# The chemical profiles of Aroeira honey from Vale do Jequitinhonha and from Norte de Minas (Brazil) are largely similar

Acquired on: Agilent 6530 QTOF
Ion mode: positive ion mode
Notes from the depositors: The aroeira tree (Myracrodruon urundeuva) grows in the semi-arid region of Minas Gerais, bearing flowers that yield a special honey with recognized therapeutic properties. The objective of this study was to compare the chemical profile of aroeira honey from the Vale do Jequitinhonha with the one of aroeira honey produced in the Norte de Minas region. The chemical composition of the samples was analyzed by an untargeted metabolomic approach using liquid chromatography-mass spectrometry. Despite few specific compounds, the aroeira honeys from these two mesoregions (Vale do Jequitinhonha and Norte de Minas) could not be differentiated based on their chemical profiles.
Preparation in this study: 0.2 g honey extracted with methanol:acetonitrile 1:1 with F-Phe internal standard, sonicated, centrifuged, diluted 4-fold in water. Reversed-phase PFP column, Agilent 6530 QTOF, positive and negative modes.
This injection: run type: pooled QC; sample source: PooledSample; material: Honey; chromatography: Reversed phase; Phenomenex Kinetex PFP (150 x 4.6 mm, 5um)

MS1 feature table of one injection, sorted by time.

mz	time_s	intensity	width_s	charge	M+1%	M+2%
100.930	722	1.6e3	9	-	-	-
198.146	722	1.4e3	9	-	-	-
243.118	722	1.3e3	7	-	-	-
123.114	722	1.3e3	11	-	-	-
175.085	722	1.1e3	6	-	-	-
263.127	722	1.1e3	5	-	-	-
244.940	724	1.4e3	7	-	-	-
143.001	724	1.7e3	5	-	-	-
108.082	724	1.3e3	4	-	-	-
150.028	725	2.0e3	5	-	-	-
266.072	725	2.7e3	7	-	-	-
171.101	725	2.7e3	5	-	-	-
160.075	725	2.4e3	5	-	-	-
184.986	725	1.5e3	5	-	-	-
173.077	725	1.1e3	7	-	-	-
185.042	726	2.2e3	5	-	-	-
111.010	726	2.2e3	4	-	-	-
127.038	726	1.9e3	5	-	-	-
197.078	726	1.9e3	5	-	-	-
138.089	726	1.9e3	5	-	-	-
285.114	726	1.7e3	4	-	-	-
139.963	726	1.6e3	5	-	-	-
115.956	726	1.5e3	8	-	-	-
325.107	726	1.5e3	5	-	-	-
227.125	726	1.4e3	4	-	-	-
153.092	726	1.3e3	5	-	-	-
239.089	726	1.1e3	8	-	-	-
114.066	726	1.1e3	8	-	-	-
167.105	726	1.1e3	4	-	-	-
198.066	727	1.6e3	5	-	-	-
287.051	727	1.5e3	3	-	-	-
391.282	727	1.8e3	18	-	-	-
112.006	727	1.7e3	4	-	-	-
209.117	727	1.7e3	5	-	-	-
342.171	727	1.6e3	2	-	-	-
195.100	727	1.5e3	3	-	-	-
221.078	727	1.1e3	5	-	-	-
125.096	727	1.0e3	5	-	-	-
375.200	728	1.8e3	5	-	-	-
371.166	728	1.5e3	10	-	-	-
327.039	728	1.1e3	7	-	-	-
143.959	728	2.6e3	6	-	-	-
145.954	728	1.5e3	6	-	-	-
